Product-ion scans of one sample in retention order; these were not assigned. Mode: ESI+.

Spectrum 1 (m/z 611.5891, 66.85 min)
strong (>30%): 357.0934 356.0801
medium (5-30%): 593.6255 354.9571 594.2966 568.3809 555.3497 438.3524 421.4316 580.7027 579.2898 539.6208 554.2605
weak (<5%): 501.3651

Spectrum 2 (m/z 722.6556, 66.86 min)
strong (>30%): 184.0706
medium (5-30%): 185.0742 186.0747
weak (<5%): 338.3380 704.6816 124.9979 133.0838 310.3082 356.3474 291.2270 292.2924 339.2900 320.3245

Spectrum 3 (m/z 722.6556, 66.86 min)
strong (>30%): 687.6881 705.6520 423.3914 339.2842
medium (5-30%): 184.0104 704.9968 185.0256
weak (<5%): 313.3691 451.4786 311.2593 706.5332 449.4370 341.3784 186.0818

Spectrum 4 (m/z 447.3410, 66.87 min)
strong (>30%): 289.0248 141.1119 307.2242
medium (5-30%): 429.4507 430.9540 99.1344 388.8048 391.2226 387.2774 404.4388 149.0265 405.2729 407.0046
weak (<5%): 403.1890

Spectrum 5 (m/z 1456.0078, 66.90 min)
strong (>30%): 879.6707 852.5581 604.7153 605.5830 1438.1824 1396.6914 854.7474 578.5898 861.6169
medium (5-30%): 851.5435 853.7595 878.5562 603.6584 1061.2390

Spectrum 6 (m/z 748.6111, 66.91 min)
strong (>30%): 184.0986
medium (5-30%): 185.0789 565.6127 711.5547 492.4032
weak (<5%): 511.4963 722.4982 385.3542 736.4374 707.5364 730.6559 410.3734 343.3752 502.7328

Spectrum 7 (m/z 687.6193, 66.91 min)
strong (>30%): 687.6188 95.0844
medium (5-30%): 109.0998 97.1000 135.1151 121.0996 349.3419 123.1153 111.1155 265.2493 149.1305 137.1307 247.2387 107.0842

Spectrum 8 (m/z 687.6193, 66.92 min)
strong (>30%): 349.3467 405.3877 265.2233 669.7144
medium (5-30%): 613.6674 431.3797 331.3426 321.2722 391.3607 377.4404 423.4292 668.8566 247.1794 375.4492

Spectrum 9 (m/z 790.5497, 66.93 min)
strong (>30%): 184.0234 605.6312 773.6466
medium (5-30%): 731.5540 649.4595 772.8381 650.0746 747.5854 186.1290 185.0206 493.4474 591.1662
weak (<5%): 578.2191 756.3086

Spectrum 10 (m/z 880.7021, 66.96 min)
strong (>30%): 183.9468
medium (5-30%): 739.7159 821.7207 185.1052
weak (<5%): 862.7930 820.6755 592.5640 186.0065 837.7800 675.8545 844.9082 871.0856 836.6765 598.8132

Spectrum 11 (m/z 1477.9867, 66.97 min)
strong (>30%): 274.9653 601.5106 603.5256
medium (5-30%): 256.9550 265.2489 95.0843
weak (<5%): 135.1150 109.0998 121.0994 602.5132 176.9898 875.4697 97.1001 123.1151

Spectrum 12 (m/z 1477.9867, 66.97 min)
strong (>30%): 875.5568 877.5303 601.5830 603.5919
medium (5-30%): 876.5474 602.5733 874.8550
weak (<5%): 857.5654 859.5879 878.5100 858.6388 873.6866 901.4440 903.6124

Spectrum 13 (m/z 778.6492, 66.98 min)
strong (>30%): 184.0539
medium (5-30%): 185.0174 654.6016 392.3838 186.0045 743.6694
weak (<5%): 593.6470 760.8721 769.8596 389.3448 387.3596 390.2990 655.4323 719.5801

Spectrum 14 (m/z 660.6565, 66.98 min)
strong (>30%): 292.2958
medium (5-30%): 264.2649 310.3062 280.2963 282.2752
weak (<5%): 252.2652 368.3832 642.6466 121.0998 95.0843 135.1148

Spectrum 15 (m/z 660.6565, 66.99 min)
strong (>30%): 642.6947 292.2746 660.6657
medium (5-30%): 630.7154 264.2326 310.2945
weak (<5%): 643.8259 368.4398 265.2087 282.2640 349.4077 587.5257 396.4124 280.2709

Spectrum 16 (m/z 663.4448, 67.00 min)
strong (>30%): 607.3660
medium (5-30%): 645.6597 551.3615
weak (<5%): 339.2829 644.7598 608.0330 313.2921 293.2860

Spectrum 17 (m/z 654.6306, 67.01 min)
strong (>30%): 637.4315 619.6330
medium (5-30%): 639.0037 597.2331 595.3654 370.4446
weak (<5%): 253.1220 562.6340 189.1820 269.2028 638.0652 640.6346 471.8600 523.7125

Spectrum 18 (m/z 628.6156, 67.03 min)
strong (>30%): 611.5636 265.3307
medium (5-30%): 347.2332 585.8504 342.3484 610.8727 291.2506 383.1110 570.3005 525.3677 495.1853 163.1734 535.4507 289.3601

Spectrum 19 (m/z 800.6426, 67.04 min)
strong (>30%): 184.0453 548.3715 741.6823
medium (5-30%): 757.5695 741.0627 589.9188 562.4999 782.6953 754.9399 519.7203 355.2542 727.5212 770.9615 409.3428

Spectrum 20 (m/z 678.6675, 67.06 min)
strong (>30%): 184.0704
medium (5-30%): 328.3163 247.2022 310.3082 133.0849 291.2262 468.0289 145.8858 498.8372 289.1609 238.8891 355.7343 129.8766 374.2425

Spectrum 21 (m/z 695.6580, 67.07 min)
strong (>30%): 311.2869 678.6937 679.4630 677.5186
medium (5-30%): 635.7019 637.5899 686.7496 373.4482 439.2751 541.6623 269.1965 349.3800 613.8633 601.7511

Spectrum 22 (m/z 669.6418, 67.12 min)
strong (>30%): 651.5927
medium (5-30%): 312.3362 609.4637 652.4235 311.3652 283.2657 610.6336 653.3351 284.3463 637.5144 633.7629 612.6145 571.6475 634.5499

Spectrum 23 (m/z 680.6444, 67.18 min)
strong (>30%): 624.6026 652.5829 403.2438 637.4670 621.6427 672.7324 633.5980 662.9709 649.4597 534.5933
medium (5-30%): 361.1382 285.2408 395.1938 326.3831

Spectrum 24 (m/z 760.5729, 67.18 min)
strong (>30%): 184.0299
weak (<5%): 742.6649 496.4385 184.9426 741.9237 504.8705 743.4661

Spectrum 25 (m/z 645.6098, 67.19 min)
strong (>30%): 97.1001 95.0844 111.1155 109.0999
medium (5-30%): 123.1153 121.0996 135.1151 93.0689 149.1304 137.1307 125.1310 107.0841
weak (<5%): 163.1455 165.1613

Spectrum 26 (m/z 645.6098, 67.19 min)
strong (>30%): 363.3534 389.4040 345.3791 391.4050 627.6674
medium (5-30%): 307.2680 373.4528 177.2026 247.2440 205.1466 163.1582 149.0644 219.1542 291.2839

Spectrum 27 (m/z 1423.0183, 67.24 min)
strong (>30%): 1404.4974 849.6064 847.5115 1362.2872 876.5211 1272.2229 821.4618 850.6604 855.7312 983.0417 1405.2941 875.1880 754.9097 823.5852

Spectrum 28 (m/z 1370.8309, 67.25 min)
strong (>30%): 1353.3065 1352.4272 1351.6191 702.2230 1334.4753 1259.6493 697.9417 1106.2852 1317.0953 808.7544
medium (5-30%): 885.9067 930.7368 778.7008 1283.7733

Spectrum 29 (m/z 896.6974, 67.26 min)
strong (>30%): 184.0779 492.4888 879.1790 878.2819 836.8429
medium (5-30%): 837.9071 518.6064 711.7361 809.9930 585.5851 207.9503 807.0875 797.9850 882.4470

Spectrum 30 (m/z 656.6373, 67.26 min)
strong (>30%): 329.0011 439.3743 327.9984 266.9839 596.7863
medium (5-30%): 109.0993 361.1434 298.0630 269.0667 345.2739 334.8486 571.7806 103.9666 166.9726

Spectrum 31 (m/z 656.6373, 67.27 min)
strong (>30%): 639.7014 638.6622
medium (5-30%): 621.7165 383.3655 485.2830 439.3718 597.7183 596.5961 495.5695 612.5154 611.2586 648.3105 551.6002 342.4172

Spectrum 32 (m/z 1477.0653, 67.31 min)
strong (>30%): 274.9650 601.5102 602.5139
medium (5-30%): 256.9550 1263.0728 1297.3782 95.0844 109.1000
weak (<5%): 176.9906 275.9655 93.0689 924.2595 278.9395 604.5300

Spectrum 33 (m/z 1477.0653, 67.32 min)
strong (>30%): 875.5421 876.5184 601.5585
medium (5-30%): 602.5830 873.5363 874.5400 877.5104 878.6510 899.5223 857.5292 603.6102
weak (<5%): 600.7265 855.5438 604.7112

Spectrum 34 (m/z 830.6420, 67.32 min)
strong (>30%): 689.6473 184.1040
medium (5-30%): 185.0157
weak (<5%): 186.1092 812.9104 771.6974 690.3038 590.2401 562.5975 645.5603 787.7461 591.2477 700.3958 748.6210

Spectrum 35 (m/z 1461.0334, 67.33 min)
strong (>30%): 1443.4165 1375.8081 1442.5480 639.5388 880.4781 1359.6595 1403.3525 840.4946 1400.6174 859.5814
medium (5-30%): 1319.8875 857.5543 885.5244 858.5486

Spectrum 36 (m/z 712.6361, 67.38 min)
strong (>30%): 467.4029 439.3724 495.4339 523.4646 95.0844
medium (5-30%): 109.0998 183.1718 211.2025 155.1409 239.2335 123.1153 137.1307 97.1000 551.4951

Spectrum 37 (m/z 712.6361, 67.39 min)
strong (>30%): 467.4407 439.3828 495.4608 523.5043
medium (5-30%): 551.5263
weak (<5%): 695.6550 694.8203 411.3954 496.1294 453.4070 621.6595 657.7823

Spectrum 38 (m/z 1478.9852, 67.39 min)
strong (>30%): 274.9652 603.5255
medium (5-30%): 256.9547 265.2484 604.5289 602.5131 601.5109 95.0845 605.5345
weak (<5%): 109.0998 121.0995 877.4854 176.9895 135.1149

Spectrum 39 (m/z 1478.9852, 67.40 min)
strong (>30%): 877.5238 603.5623
medium (5-30%): 876.5775 878.5248 875.5077 879.5249 602.5634 601.5311 604.6145
weak (<5%): 859.5920 605.6198 858.5370 857.4017

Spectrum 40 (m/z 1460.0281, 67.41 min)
strong (>30%): 1442.3290 871.6097 1400.2529 897.4563 1179.5848 859.4127 601.6429 1386.3387 898.9663 607.0435 1374.9338
medium (5-30%): 460.1859 927.2507 861.6688

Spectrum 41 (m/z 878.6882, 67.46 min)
strong (>30%): 184.0042 819.6606
medium (5-30%): 604.6135 818.6754
weak (<5%): 835.7522 592.5715 737.7417 695.6932 283.2714 860.7439 566.6279 817.6989 603.6541 755.5541

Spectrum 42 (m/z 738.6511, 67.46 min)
strong (>30%): 549.4801 439.3723 465.3874 493.4184 467.4026 95.0844 521.4487
medium (5-30%): 109.0998 155.1409 577.5107 265.2489 123.1152 97.1000 137.1306

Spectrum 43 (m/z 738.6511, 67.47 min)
strong (>30%): 549.5237 439.3815 465.4041 493.4456 467.4443
medium (5-30%): 521.5381 721.7198 577.5584 593.7433
weak (<5%): 721.0968 495.5508 680.6169 378.3333 389.3745

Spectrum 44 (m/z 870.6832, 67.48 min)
strong (>30%): 184.0511 746.7277 852.2266
medium (5-30%): 811.6028 853.2891 492.4317 526.3875 614.4156 456.3571 745.8710 747.6919 603.6944 773.7286 812.8816

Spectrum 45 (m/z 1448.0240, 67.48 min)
strong (>30%): 873.6312 848.4844 1430.6846 875.5295 876.6378 847.4650 856.5630 849.6238 901.2251 855.5068 1431.5959 574.7229
medium (5-30%): 872.5287 1407.9373

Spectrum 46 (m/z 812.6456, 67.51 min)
strong (>30%): 753.7151 605.5812 184.0882 725.5970 794.1051
medium (5-30%): 627.6290 753.0225 795.5736 207.9952 769.6823 803.2433 508.6068 629.6606 714.8440

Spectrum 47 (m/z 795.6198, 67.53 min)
strong (>30%): 197.0706 736.5204 764.6602
medium (5-30%): 237.1680 501.5005 697.7527 577.4431 699.6963 561.6219 777.8036 585.5576 633.3062 473.5453 779.2950

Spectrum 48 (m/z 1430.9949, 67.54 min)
strong (>30%): 1414.0942 852.5385
medium (5-30%): 579.6753 578.4489 1336.1511 1419.8716 854.5187 853.7451 1397.7020 1372.7825 1376.5979 855.5652 1130.9276 1269.1760

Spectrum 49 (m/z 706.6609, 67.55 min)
strong (>30%): 671.6907 689.6602 580.4474
medium (5-30%): 184.0708 688.6722 579.4139 581.4822
weak (<5%): 337.3898 565.6132 453.3093 646.6128 670.6638 339.1171 454.2916

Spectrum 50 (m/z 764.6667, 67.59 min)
strong (>30%): 465.4379 575.5341 493.4396 603.5510
medium (5-30%): 747.6871 547.5206 467.4469 519.4449 521.4664
weak (<5%): 491.4128 746.8768 494.0562 764.6722 466.3866

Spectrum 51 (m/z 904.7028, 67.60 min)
strong (>30%): 183.9769 845.6826 844.6899
medium (5-30%): 592.5129 721.7109 763.7004 861.7961 843.6217 886.9568 886.1411 846.8312
weak (<5%): 594.5680 520.5245 887.7106

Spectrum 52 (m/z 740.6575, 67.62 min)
strong (>30%): 146.9799 466.3916 467.3941 579.5161 440.3757 441.3788 95.0843 109.0998 184.0708 681.4746 439.3710 468.4066 127.1102 578.5143

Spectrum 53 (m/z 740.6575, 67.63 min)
strong (>30%): 579.5433 440.3827 467.4115 466.3806 441.3843 578.5708 723.6310 551.5892 468.4005 469.4238
medium (5-30%): 439.3779 681.4799 550.5084 465.3703

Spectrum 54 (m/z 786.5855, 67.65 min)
strong (>30%): 534.3219 742.5111 770.2039 768.7179 503.3856 767.7651 184.0022 616.5616 252.2646 758.9794 640.9153 743.4443 534.9582
medium (5-30%): 773.9998

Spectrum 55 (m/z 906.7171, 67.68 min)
strong (>30%): 183.9763 847.7303
medium (5-30%): 846.5963 863.7588 888.2928 723.7135 592.5448 889.2953
weak (<5%): 185.0453 620.7354 625.5472 848.7004 765.7614 890.6194

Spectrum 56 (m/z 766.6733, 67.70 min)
strong (>30%): 467.3967 466.4238 749.6149 577.5428 707.5078 468.4319 605.5588 625.5457 493.4264 576.5278 495.5363 494.4915 469.4019
medium (5-30%): 465.4222

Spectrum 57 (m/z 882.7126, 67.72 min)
strong (>30%): 183.9973 823.6799 864.7485 741.7484
medium (5-30%): 839.7484 824.7356 822.7253 873.4813 599.4776 186.0086 793.9910 795.0387 865.5865 740.7350

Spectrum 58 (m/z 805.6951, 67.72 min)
strong (>30%): 184.0706
medium (5-30%): 185.0744 186.0749 146.9797 124.9980
weak (<5%): 187.0788 682.6370 127.0024 618.6270 104.1058 98.9832 135.0769 230.7932 95.0855

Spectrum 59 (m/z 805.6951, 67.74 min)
strong (>30%): 747.4893 682.7607 788.6823 761.6578 748.7776
medium (5-30%): 681.3087 550.3905 250.3094 711.5780 794.0464 739.2285 744.6484 376.2177 769.7144

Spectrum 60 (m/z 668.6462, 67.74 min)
strong (>30%): 311.2900 283.2590
medium (5-30%): 312.2939 650.6370 313.2968 552.8514
weak (<5%): 432.7035 271.1066 329.1640 90.9216 631.5386 93.0384 187.2063 102.9671

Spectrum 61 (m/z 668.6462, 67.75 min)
strong (>30%): 651.7125 633.6234 311.3243 283.2777 650.7098
medium (5-30%): 571.5726 312.3477 610.9733 623.0765 594.6548 613.4868 609.1569 610.0947 467.0739

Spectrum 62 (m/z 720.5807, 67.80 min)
strong (>30%): 184.0193 595.3455
medium (5-30%): 702.6890 703.6920
weak (<5%): 469.3457 594.5685 184.9594 661.3108 482.4884 701.6996 465.3910 537.4279 593.3799 645.8054

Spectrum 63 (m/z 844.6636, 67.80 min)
strong (>30%): 184.0286 593.3273 785.5687 633.3618
medium (5-30%): 826.1439 826.8389 638.3447 720.7817 827.7928 811.7633 703.6823 661.7930 463.4367 622.3376

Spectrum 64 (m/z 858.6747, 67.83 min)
strong (>30%): 184.0589 717.8036
medium (5-30%): 574.7882 799.7788 814.7454 841.7703 673.5856 815.6869 604.6909 840.9282 798.7134 464.2333 492.5074 602.1342

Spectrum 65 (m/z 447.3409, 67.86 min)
strong (>30%): 289.0748 141.1516
medium (5-30%): 307.1205 429.5088 99.1331 430.5096
weak (<5%): 149.0071 401.3940 428.8187 391.3074 415.2829 439.6762 289.7636 404.3225

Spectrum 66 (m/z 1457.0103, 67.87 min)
strong (>30%): 853.7526 1440.6154 851.5461 880.6344 878.4807 879.4541 578.6387 854.9730 1439.3407 1441.5430 1448.9600 1425.3926 1093.4635 606.8939

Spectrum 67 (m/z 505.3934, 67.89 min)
strong (>30%): 108.0430 109.0998 95.0845
medium (5-30%): 123.1156 97.0997 121.0995 235.2568 207.9645 300.1963 111.0788 359.3599 487.4147 192.0813 268.7811

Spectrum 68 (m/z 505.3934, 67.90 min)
strong (>30%): 487.4514 488.2878
medium (5-30%): 463.3498 375.4178 445.2237 469.2143 281.9540 489.2690 321.2626 385.4227 223.2797 369.0493 320.0973 149.1243

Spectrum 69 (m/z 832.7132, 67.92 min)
strong (>30%): 580.2745 773.6605 579.5656 576.4752 581.2800 184.0306 755.5328 649.5021 796.0835
medium (5-30%): 635.6714 577.6572 794.4390 730.5776 708.6753

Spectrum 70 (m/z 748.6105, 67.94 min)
strong (>30%): 183.9948
medium (5-30%): 730.6725 185.0971 729.7920 706.3944 608.5271 693.7108 381.2716 510.6917 703.5281 563.7498 479.4311
weak (<5%): 714.5283 731.7747

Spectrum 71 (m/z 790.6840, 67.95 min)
strong (>30%): 184.0768 731.6578 772.7465 773.7178 747.6342 493.6655
medium (5-30%): 780.9288 573.5772 744.6886 506.2612 605.5917 667.0123 663.5977 601.8527

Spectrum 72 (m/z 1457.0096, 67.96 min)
strong (>30%): 851.5319 880.5936 879.5063 852.5287 578.8547 1438.7751 579.8016
medium (5-30%): 853.5045 577.6972 606.7240 603.5642 605.7888 878.4525 604.6162

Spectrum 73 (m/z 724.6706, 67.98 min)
strong (>30%): 706.7352 707.7142 666.4976 627.5181
medium (5-30%): 364.2485 689.5472 451.5486 708.5481 681.7456 682.6447 365.4182 361.2228 665.5326 668.8877

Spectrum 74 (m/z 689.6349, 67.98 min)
strong (>30%): 689.6345 95.0845
medium (5-30%): 109.0999 97.1001 377.3730 123.1153 111.1155 239.2336 137.1307 359.3624 121.0996 135.1151
weak (<5%): 125.1309 151.1462

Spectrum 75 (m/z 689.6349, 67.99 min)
strong (>30%): 377.3921 433.4510
medium (5-30%): 378.3798 239.2930 349.3232 615.8154 671.5504 265.2503 434.4451 405.3981 321.3451
weak (<5%): 672.6302 616.7032 415.4615

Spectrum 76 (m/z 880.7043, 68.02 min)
strong (>30%): 183.9702 837.7754
medium (5-30%): 821.6700 739.6880 820.6163
weak (<5%): 697.7638 614.5134 757.7787 592.5616 717.7668 283.2045 594.6799 838.7985 185.0065

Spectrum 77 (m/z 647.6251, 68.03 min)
strong (>30%): 97.1000 111.1154
medium (5-30%): 95.0844 109.0998 647.6238 125.1308 123.1152 239.2333 297.2749 137.1306
weak (<5%): 121.0996 135.1150 391.3879 151.1459

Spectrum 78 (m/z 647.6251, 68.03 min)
strong (>30%): 391.3829 373.3999
medium (5-30%): 647.6267
weak (<5%): 442.2912 219.2570 297.3293 441.2780 629.6254 247.2365 261.2626 233.1588 275.2885 193.1920 179.1656

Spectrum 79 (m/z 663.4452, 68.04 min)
strong (>30%): 607.4258
medium (5-30%): 551.3292 239.1925
weak (<5%): 351.3572 333.3971 608.2796 552.0652 267.3069

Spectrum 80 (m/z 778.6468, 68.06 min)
strong (>30%): 654.6218
medium (5-30%): 696.6245 488.4883 469.4519 668.0334 718.3787 735.7430 737.8604 465.5086 657.5702 632.4452 392.4587 664.3762 278.2570

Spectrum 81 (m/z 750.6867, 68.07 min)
strong (>30%): 715.7683 733.7931 184.0707 451.3889 339.2798
medium (5-30%): 185.0202 653.5704 390.3043 364.3398 387.4142 627.6445 692.9393 732.5950 691.2762

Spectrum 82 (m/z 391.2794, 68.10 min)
strong (>30%): 373.3208 149.0204 279.1752 261.1013
medium (5-30%): 329.2002 331.3152 363.2989 123.0813 113.0543 195.0012 348.3373 355.1819 299.2350 331.9960

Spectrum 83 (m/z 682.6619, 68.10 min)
strong (>30%): 682.6526 665.5772 664.6953
medium (5-30%): 666.4515 383.3994 647.0299 622.4295 625.6168 606.5159 311.3151 537.6067 563.5069 647.8586 671.3364

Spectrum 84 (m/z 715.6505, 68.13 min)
strong (>30%): 95.0845 97.1001 109.0999 121.0997 135.1151
medium (5-30%): 123.1154 111.1156 93.0688 149.1305 107.0843 715.6447 137.1305 265.2495 377.3726

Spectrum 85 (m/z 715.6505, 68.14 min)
strong (>30%): 377.3585 433.3812
medium (5-30%): 265.1835 359.3750 697.7928 641.7477 378.3177 451.4962 415.4346 247.1869 434.4180 321.3221 659.5729
weak (<5%): 391.4072

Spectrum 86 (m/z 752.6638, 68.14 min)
strong (>30%): 479.4026 453.3871 563.4944 467.4024 95.0844 577.5108 481.4179 109.0998
medium (5-30%): 493.4179 361.2691 507.4331 389.2998 184.0705 535.4640

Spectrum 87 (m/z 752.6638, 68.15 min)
strong (>30%): 479.4205 563.5828 453.3676 467.4050 577.5114 481.5116 735.6697 493.4007 392.2608 507.5228
medium (5-30%): 495.5125 591.6035 535.4888 509.4673

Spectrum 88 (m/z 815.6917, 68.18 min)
strong (>30%): 585.7208 533.4504 797.8339 756.6915 799.5487 391.3361 785.8414 774.0308 184.0434 697.6836 798.6571 280.9684 503.2047 589.7492

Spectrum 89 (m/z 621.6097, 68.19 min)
strong (>30%): 621.6068 95.0844 109.0998 239.2336 97.1001 99.1155 297.2745
medium (5-30%): 123.1150 111.1153 113.1310 257.2441 137.1306 127.1464 433.1501

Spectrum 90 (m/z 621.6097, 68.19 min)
strong (>30%): 621.6091 365.3906 347.3765 309.3678 297.2124 225.1841
medium (5-30%): 169.1752 239.2125 155.1518 604.4948 197.2336 603.5278 183.2077 267.3188

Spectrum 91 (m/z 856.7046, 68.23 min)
strong (>30%): 184.0381
weak (<5%): 185.0619 715.7377 537.5754 592.5471 186.0565 839.3683 796.6890 797.6166 551.6417 673.7581 771.7006

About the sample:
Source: Homo sapiens
Acquired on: LTQ Orbitrap Velos
Study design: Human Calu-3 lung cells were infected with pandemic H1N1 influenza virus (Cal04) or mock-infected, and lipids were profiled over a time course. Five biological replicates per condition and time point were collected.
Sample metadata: extract: MPLEx chloroform/methanol, organic phase (lipids); time: 7 h; strain: Calu-3; material: cultured lung cells, lipid extract; treatment: pandemic H1N1 influenza virus (Cal04); method: lipidomics LC-MS/MS, positive mode, C18 column, LTQ Orbitrap Velos
Dataset: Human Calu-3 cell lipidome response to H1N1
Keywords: omics, lipidomics, H7N9
MassIVE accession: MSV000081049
